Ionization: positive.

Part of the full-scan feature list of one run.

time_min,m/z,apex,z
0.66,158.961,6.8e1,-
0.70,640.885,1.9e2,-
0.70,638.883,1.4e2,-
0.70,128.020,1.4e2,-
0.70,114.989,1.3e2,-
0.70,642.875,1.1e2,-
0.70,415.877,9.8e1,-
0.70,414.884,8.7e1,-
0.71,223.989,4.1e2,-
0.71,182.962,3.4e2,-
0.71,140.962,2.9e2,-
0.71,200.974,2.5e2,-
0.71,112.008,2.5e2,1
0.71,254.944,2.5e2,-
0.71,671.833,1.5e2,-
0.71,382.931,1.4e2,-
0.71,670.835,1.3e2,-
0.71,299.900,1.2e2,-
0.71,268.950,1.2e2,-
0.71,183.966,1.2e2,-
0.71,202.972,1.1e2,-
0.71,201.976,9.0e1,-
0.71,255.946,8.3e1,-
0.71,383.930,8.0e1,-
0.71,673.824,7.0e1,1
0.71,643.859,6.4e1,-
0.71,702.782,6.1e1,1
0.71,256.943,5.7e1,-
0.71,527.879,5.3e1,-
0.72,110.000,7.7e2,-
0.72,213.917,2.8e2,-
0.72,111.011,2.7e2,-
0.72,641.878,1.4e2,-
0.72,225.992,1.4e2,1
0.72,184.962,1.2e2,-
0.72,214.917,9.0e1,-
0.72,441.878,5.6e1,-
0.72,215.918,5.4e1,-
0.73,112.969,1.2e2,-
0.73,151.037,1.1e2,-
0.73,244.872,5.7e1,-
0.76,320.865,6.5e2,-
0.76,322.866,2.8e2,-
0.77,510.780,1.2e2,-
0.77,276.872,8.9e1,-
0.77,780.632,8.0e1,-
0.77,678.702,5.9e1,-
0.78,526.755,4.3e2,-
0.78,274.874,3.5e2,-
0.78,442.794,2.8e2,-
0.78,610.716,1.3e2,-
0.78,694.675,1.2e2,-
0.78,358.834,1.1e2,-
0.78,628.689,9.1e1,-
0.78,696.675,8.7e1,-
0.79,460.767,3.8e2,-
0.79,632.647,2.5e2,-
0.79,718.604,2.0e2,-
0.79,700.633,1.5e2,-
0.79,946.550,1.2e2,-
0.79,702.634,9.6e1,-
0.79,1122.447,8.1e1,-
0.79,1132.445,7.8e1,-
0.79,966.520,6.8e1,-
0.79,892.501,5.6e1,-
0.80,290.844,3.1e3,-
0.80,206.879,1.8e3,-
0.80,122.922,1.1e3,-
0.80,292.846,1.0e3,-
0.80,542.727,9.9e2,1
0.80,458.766,8.5e2,-
0.80,208.885,5.7e2,-
0.80,124.925,2.1e2,-
0.80,464.729,1.9e2,-
0.80,634.647,1.8e2,-
0.80,374.810,1.8e2,-
0.80,548.690,1.7e2,-
0.80,626.691,1.7e2,-
0.80,291.852,1.4e2,-
0.80,190.914,1.4e2,-
0.80,546.727,1.3e2,-
0.80,462.768,9.3e1,-
0.80,207.895,7.5e1,-
0.80,808.541,7.0e1,-
0.80,1092.451,6.1e1,-
0.80,532.707,2.1e2,-
0.80,622.636,7.0e1,-
0.81,212.849,4.3e2,-
0.81,112.897,3.4e2,-
0.81,214.848,1.3e2,-
0.83,222.029,2.0e2,-
0.83,174.896,1.9e2,-
0.83,340.803,1.1e2,-
0.83,476.733,1.0e2,-
0.84,310.825,1.2e2,-
0.84,348.775,1.1e2,-
0.85,184.072,1.4e2,-
0.85,258.113,1.2e2,-
0.85,186.018,1.1e2,-
0.85,148.058,5.2e2,-
0.85,130.048,3.9e2,-
0.85,102.055,1.2e2,-
0.86,215.022,1.4e2,-
0.89,455.113,4.5e2,-
0.90,138.052,4.1e2,-
0.92,263.015,4.9e2,-
0.92,247.044,7.7e1,-
0.93,723.194,4.0e2,1
0.93,116.070,3.2e2,-
0.93,490.178,1.8e2,-
0.93,576.098,7.7e1,-
0.93,279.047,7.3e1,-
0.93,503.210,6.0e1,-
0.93,706.180,6.0e1,-
0.94,382.080,7.8e2,-
0.94,383.079,5.9e2,-
0.94,543.128,5.6e2,1
0.94,365.104,4.0e2,1
0.94,325.110,3.4e2,-
0.94,276.119,2.8e2,-
0.94,127.039,1.9e2,-
0.94,484.115,1.5e2,-
0.94,1065.301,1.5e2,1
0.94,145.051,1.3e2,-
0.94,738.142,1.3e2,-
0.94,123.056,1.2e2,-
0.94,163.062,8.0e1,-
0.94,261.038,7.9e1,-
0.94,366.115,6.6e1,-
0.95,348.069,7.4e2,-
0.95,277.111,1.2e2,-
0.95,739.151,9.7e1,1
0.95,396.038,8.6e1,1
0.95,476.161,6.6e1,-
0.96,275.991,5.6e1,-
0.96,514.132,5.4e1,-
0.97,517.006,1.1e2,-
0.99,118.086,1.7e2,-
1.01,277.029,9.0e1,-
1.02,277.033,7.1e1,-
1.30,118.085,1.8e2,-
1.31,348.067,7.6e2,-
1.31,349.075,1.1e2,-
1.34,364.069,6.4e1,-
1.34,185.007,8.0e1,-
1.44,150.058,1.4e2,-
1.44,133.032,8.4e1,-
1.51,169.012,1.6e2,1
1.51,242.990,1.4e2,-
1.51,449.971,8.3e1,-
1.51,113.024,5.3e1,-
1.54,393.981,2.5e2,-
1.54,437.972,2.4e2,-
1.54,129.018,1.9e2,1
1.54,139.002,1.7e2,-
1.54,438.979,1.5e2,-
1.54,409.022,6.6e1,-
1.54,111.011,5.8e1,-
1.55,111.008,7.3e1,1
1.59,337.090,6.9e1,1
1.78,141.961,6.8e1,-
1.80,165.053,4.0e2,-
1.80,123.042,4.0e2,1
1.80,166.061,5.8e1,-
1.81,643.170,1.9e2,1
1.82,322.084,3.2e2,2
1.82,330.060,1.4e2,1
1.82,514.122,7.4e1,-
1.82,130.049,6.6e1,-
1.84,332.134,1.8e2,1
1.85,113.035,8.9e1,-
1.88,183.086,8.0e1,-
1.89,182.077,6.0e2,-
1.89,165.053,4.3e2,1
1.89,613.152,2.5e2,-
1.89,136.076,2.4e2,1
1.89,147.044,9.7e1,-
1.89,307.584,9.2e1,-
1.89,355.077,6.6e1,-
1.89,307.078,3.4e2,1
1.89,346.056,1.6e2,-
1.90,101.024,1.0e2,-
1.96,348.071,2.6e2,-
1.99,269.109,2.3e2,-
2.05,132.097,6.1e2,-
2.05,152.059,1.3e2,1
2.05,133.106,8.1e1,-
2.13,346.111,6.6e1,-
2.16,141.961,5.8e1,-
2.17,229.155,8.5e1,-
2.17,130.969,6.3e1,-
2.24,113.967,6.0e1,-
2.56,120.074,7.2e2,-
2.56,167.091,1.9e2,-
2.56,121.086,1.4e2,-
2.56,131.050,9.6e1,-
2.64,113.967,5.4e1,-
2.66,384.119,5.7e1,-
2.69,281.151,8.5e1,-
2.73,219.135,1.1e2,-
